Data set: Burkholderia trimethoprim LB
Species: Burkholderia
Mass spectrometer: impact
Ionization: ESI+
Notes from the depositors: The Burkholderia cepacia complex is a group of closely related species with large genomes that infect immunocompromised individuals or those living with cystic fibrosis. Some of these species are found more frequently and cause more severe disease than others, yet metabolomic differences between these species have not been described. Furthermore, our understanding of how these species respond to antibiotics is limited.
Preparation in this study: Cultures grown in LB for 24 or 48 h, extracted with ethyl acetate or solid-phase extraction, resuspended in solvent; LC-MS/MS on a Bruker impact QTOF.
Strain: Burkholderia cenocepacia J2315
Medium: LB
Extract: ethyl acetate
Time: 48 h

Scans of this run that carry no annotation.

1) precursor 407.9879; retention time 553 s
m/z          I(rel)
-------------------------
106.9982     85
108.9941     5
240.9688     5
250.0004     3
255.9921     60
256.9952     8
257.9881     4
267.9932     12
280.9994     3
282.0109     4
283.9872     25
298.9577     5
299.9641     63
300.9668     11
301.9603     5
301.9970     24
314.9882     10
327.9592     20
342.9823     11
345.9705     29
346.9710     5
359.9866     9
360.9928     100
361.9938     16
362.9893     9

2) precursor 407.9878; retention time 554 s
m/z          I(rel)
-------------------------
106.9983     100
108.0015     4
108.9939     5
255.9919     66
256.9966     5
257.9867     5
265.9752     4
267.9914     13
280.9978     4
282.0070     5
283.9870     18
295.9859     4
299.9640     63
300.9670     9
301.9615     7
301.9956     22
313.9792     5
314.9891     8
327.9590     23
342.9833     11
345.9698     25
359.9870     7
360.9931     91
361.9958     17
362.9912     8

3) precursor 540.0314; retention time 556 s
m/z          I(rel)
-------------------------
199.0228     4
240.0150     3
265.0091     16
266.0129     4
280.0323     100
281.0337     12
282.0289     6
540.0321     19

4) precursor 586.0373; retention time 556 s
m/z          I(rel)
-------------------------
216.1217     7
249.0250     5
262.0391     5
265.0091     13
277.0082     19
280.0325     48
281.0343     5
292.0323     100
293.0351     13
294.0261     5
310.0429     7
586.0372     8

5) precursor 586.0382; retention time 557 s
m/z          I(rel)
-------------------------
262.0392     7
265.0086     15
277.0080     18
280.0319     64
281.0332     6
282.0266     4
292.0321     100
293.0337     15
294.0292     6
310.0429     9
586.0403     6

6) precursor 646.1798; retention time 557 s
m/z          I(rel)
-------------------------
123.0663     9
210.0548     6
264.0480     7
291.1454     100
292.1483     11
308.0372     5
341.0168     24
356.0412     29
644.0111     8
646.1765     68

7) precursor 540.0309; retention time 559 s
m/z          I(rel)
-------------------------
240.0125     6
265.0081     19
280.0323     100
281.0354     12
540.0325     21

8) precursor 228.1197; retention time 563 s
m/z          I(rel)
-------------------------
207.6073     34
208.1088     8
208.5971     9
216.6123     100
217.1131     24
217.6135     7
225.6169     12

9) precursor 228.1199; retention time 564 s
m/z          I(rel)
-------------------------
140.0381     23
208.1066     25
209.0976     15
217.1139     100
226.1190     19

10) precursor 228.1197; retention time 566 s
m/z          I(rel)
-------------------------
140.0377     25
158.0482     17
208.1088     40
217.1135     100
226.1191     13

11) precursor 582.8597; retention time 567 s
m/z          I(rel)
-------------------------
376.2612     5
395.2327     100
395.7339     46
396.2346     10
404.2382     51
404.7406     33
405.2454     9
582.8586     82

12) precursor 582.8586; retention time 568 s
m/z          I(rel)
-------------------------
376.2593     4
395.2327     100
395.7343     45
396.2345     13
404.2393     58
404.7396     29
405.2417     7
582.8580     71

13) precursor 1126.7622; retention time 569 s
m/z          I(rel)
-------------------------
376.2594     100
377.2628     23
378.2666     3
394.2708     3
751.5101     24
752.5131     11
753.5181     3

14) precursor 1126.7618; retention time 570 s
m/z          I(rel)
-------------------------
376.2592     100
377.2624     22
378.2658     3
394.2711     3
751.5106     23
752.5145     11
753.5165     2

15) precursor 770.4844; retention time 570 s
m/z          I(rel)
-------------------------
376.2590     5
377.2619     1
393.2856     3
395.2325     4
395.7340     2
398.2408     100
399.2437     16
400.2470     2
404.2395     2
582.8583     3
583.3596     2

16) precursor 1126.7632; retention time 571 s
m/z          I(rel)
-------------------------
376.2597     100
377.2629     23
378.2651     3
394.2705     3
751.5097     18
752.5134     8
753.5172     2

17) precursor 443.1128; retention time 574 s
m/z          I(rel)
-------------------------
111.0561     3
122.0963     4
150.0925     3
167.1178     8
171.0292     4
195.1125     35
196.1143     4
199.0246     31
200.0291     4
211.9961     20
213.0032     7
227.0195     23
245.9840     10
261.0070     100
262.0103     10
263.0014     8
395.1102     4

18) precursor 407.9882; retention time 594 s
m/z          I(rel)
-------------------------
106.9982     100
108.9950     5
222.0038     15
255.9919     32
281.0009     12
282.0088     17
299.9644     24
300.9683     7
301.9980     16
313.9810     14
314.9871     13
327.9590     8
342.9832     7
359.9845     48
360.9910     34
361.9870     10

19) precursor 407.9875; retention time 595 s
m/z          I(rel)
-------------------------
106.9984     100
108.0015     5
108.9948     4
208.9969     4
222.0040     19
255.9917     35
256.9948     5
265.9764     4
267.9933     4
279.9928     5
280.9990     11
282.0072     14
283.9865     6
285.9854     4
298.9552     5
299.9635     22
301.9977     15
313.9790     20
314.9872     11
327.9584     6
342.9830     5
359.9849     44
360.9913     36
361.9925     9

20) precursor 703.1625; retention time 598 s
m/z          I(rel)
-------------------------
289.9794     17
409.1753     100
410.1780     20
411.1823     4

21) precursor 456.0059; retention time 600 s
m/z          I(rel)
-------------------------
149.0459     3
167.0592     4
361.9983     4
374.0147     9
375.9751     5
376.0294     6
389.9937     3
393.9855     11
408.0042     8
410.0011     8
425.9607     12
454.1778     7
456.0057     100

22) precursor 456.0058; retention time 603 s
m/z          I(rel)
-------------------------
362.0001     8
388.9816     5
410.0022     21
456.0052     100

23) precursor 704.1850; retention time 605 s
m/z          I(rel)
-------------------------
119.0856     6
135.0806     2
274.9537     1
289.9795     100
290.9824     13
291.1457     4
291.9767     14
415.2130     2
437.1938     2

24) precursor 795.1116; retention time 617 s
m/z          I(rel)
-------------------------
229.0343     2
256.9770     2
276.9479     100
277.9510     10
278.9439     12
291.1450     3
394.9543     3
410.9846     4
504.9756     5
795.1132     28

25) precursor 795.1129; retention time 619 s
m/z          I(rel)
-------------------------
227.0190     1
229.0348     2
256.9756     3
258.9921     2
276.9480     100
277.9511     11
278.9446     12
290.9652     1
291.1454     4
394.9547     1
410.9847     5
437.1933     2
504.9755     5
505.9789     2
506.9736     1
795.1131     28

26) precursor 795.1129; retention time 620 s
m/z          I(rel)
-------------------------
229.0347     2
256.9746     3
276.9478     100
277.9498     10
278.9442     13
290.9658     1
291.1457     4
394.9542     2
410.9828     3
437.1920     2
504.9746     5
505.9788     1
506.9731     2
795.1121     29

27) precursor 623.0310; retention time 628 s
m/z          I(rel)
-------------------------
289.9417     19
331.9536     25
393.9711     34
455.9868     24
475.9949     26
477.9911     36
540.0060     62
558.0153     28
623.0294     100

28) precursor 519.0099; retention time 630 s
m/z          I(rel)
-------------------------
72.0820      5
199.0241     24
211.9955     11
227.0197     18
245.9846     12
261.0075     100
262.0098     12
263.0034     5
409.9773     8
471.0055     10

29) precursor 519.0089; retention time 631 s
m/z          I(rel)
-------------------------
199.0244     28
200.0288     3
211.9959     10
213.0006     4
214.0095     3
227.0195     23
228.0219     3
245.9843     11
261.0075     100
262.0103     9
263.0030     10
331.0115     3
378.0024     4
409.9776     10
425.0022     4
452.9958     3
471.0033     10

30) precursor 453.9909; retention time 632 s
m/z          I(rel)
-------------------------
194.9571     8
195.0598     5
195.9633     6
261.0065     4
261.9992     6
286.9554     11
302.9887     10
314.0295     8
331.9865     9
342.0250     100
343.0293     17
359.9809     32
360.9864     6
370.0214     9
392.9626     12
407.9840     64
408.9876     13
409.9831     7
440.0006     6
441.0125     7
453.9903     26

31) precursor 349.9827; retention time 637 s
m/z          I(rel)
-------------------------
106.9984     47
108.9938     4
228.9682     11
236.0204     5
243.9922     100
244.9942     10
245.9890     8
277.9562     3
287.9638     44
288.9655     5
289.9583     6
292.9812     3
301.9795     9
302.9875     59
303.9898     8
304.9840     7

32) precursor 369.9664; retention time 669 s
m/z          I(rel)
-------------------------
83.0490      3
313.1196     3
369.9662     100

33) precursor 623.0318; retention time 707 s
m/z          I(rel)
-------------------------
331.9542     18
393.9734     26
455.9860     21
475.9941     27
477.9908     27
540.0061     55
623.0294     100

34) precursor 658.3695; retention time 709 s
m/z          I(rel)
-------------------------
70.0286      40
81.0700      4
121.0644     28
138.0914     50
139.0503     33
139.0947     5
207.1129     100
208.1154     9
276.1339     20
330.2417     5
348.2535     5
388.2480     6
452.2641     55
453.2674     12
521.2854     8
658.3668     11

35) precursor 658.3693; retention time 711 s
m/z          I(rel)
-------------------------
70.0284      38
81.0695      3
84.0436      5
95.0843      4
109.1007     4
121.0647     39
122.0674     4
138.0912     58
139.0500     39
139.0952     4
207.1121     100
208.1156     11
233.0929     4
276.1339     21
277.1376     4
330.2429     4
348.2531     6
380.2787     3
388.2493     7
406.2596     5
452.2636     61
453.2676     16
521.2864     10
658.3673     15

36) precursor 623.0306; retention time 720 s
m/z          I(rel)
-------------------------
286.9559     29
289.9404     22
331.9522     27
343.9905     95
344.9958     55
393.9704     40
413.9766     33
455.9825     24
475.9938     33
477.9904     53
540.0050     76
623.0312     100

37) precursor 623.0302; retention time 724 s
m/z          I(rel)
-------------------------
331.9533     23
343.9895     48
393.9702     38
413.9783     23
415.9721     22
455.9907     24
477.9888     36
540.0065     67
620.9819     25
623.0313     100

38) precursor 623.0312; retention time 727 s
m/z          I(rel)
-------------------------
331.9544     28
343.9903     23
351.9620     20
393.9693     31
413.9770     32
455.9857     28
477.9898     35
540.0051     69
558.0159     21
623.0328     100

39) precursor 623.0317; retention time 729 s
m/z          I(rel)
-------------------------
291.9419     20
331.9547     26
393.9701     35
413.9748     31
455.9851     28
475.9903     33
477.9876     34
540.0059     81
558.0197     26
623.0323     100

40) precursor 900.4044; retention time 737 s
m/z          I(rel)
-------------------------
181.0858     14
232.0958     4
300.0287     8
363.0391     8
531.1187     39
532.1221     11
533.1168     5
900.4047     100
